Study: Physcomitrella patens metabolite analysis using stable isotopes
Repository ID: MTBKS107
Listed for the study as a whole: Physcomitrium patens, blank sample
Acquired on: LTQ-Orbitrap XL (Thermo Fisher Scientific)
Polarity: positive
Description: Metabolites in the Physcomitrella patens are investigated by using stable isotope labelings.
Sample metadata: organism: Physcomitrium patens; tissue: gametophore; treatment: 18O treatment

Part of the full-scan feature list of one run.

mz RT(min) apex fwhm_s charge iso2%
357.125 6.18 5.6e4 9 - -
535.173 6.18 5.1e4 9 - -
415.131 6.18 4.8e4 9 - -
414.162 6.18 4.2e4 11 - -
517.163 6.18 3.8e4 9 - -
177.075 6.18 3.6e4 9 - -
177.048 6.18 3.3e4 7 - -
177.050 6.18 2.5e4 9 - -
192.087 6.18 2.4e4 9 - -
177.052 6.18 2.2e4 9 - -
247.025 6.18 2.0e4 9 - -
278.080 6.18 1.9e4 11 - -
154.159 6.18 1.6e4 13 - -
505.159 6.18 1.6e4 16 - -
178.059 6.22 1.5e5 9 - -
119.107 6.22 9.5e4 20 - -
843.284 6.22 6.8e4 11 - -
533.219 6.22 4.1e4 7 - -
199.044 6.22 3.8e4 9 - -
429.099 6.22 3.7e4 9 - -
244.093 6.22 2.8e4 9 - -
591.163 6.22 2.3e4 9 - -
222.120 6.22 2.2e4 9 - -
187.126 6.22 1.8e4 49 - -
436.342 6.22 1.7e4 31 - -
214.051 6.26 1.5e5 11 2 -
209.139 6.26 1.1e5 9 - -
129.066 6.26 7.7e4 9 - -
178.017 6.26 2.9e4 9 - -
121.072 6.26 2.7e4 9 - -
423.090 6.29 7.1e4 9 - -
639.209 6.29 3.8e4 7 - -
1018.357 6.33 1.0e5 9 2 -
991.335 6.33 1.0e5 9 - -
1047.302 6.33 9.8e4 11 - -
280.052 6.33 6.4e4 7 - -
247.081 6.33 6.0e4 14 - -
1097.372 6.33 4.4e4 11 2 -
550.234 6.33 3.1e4 9 - -
1277.442 6.33 2.1e4 13 - -
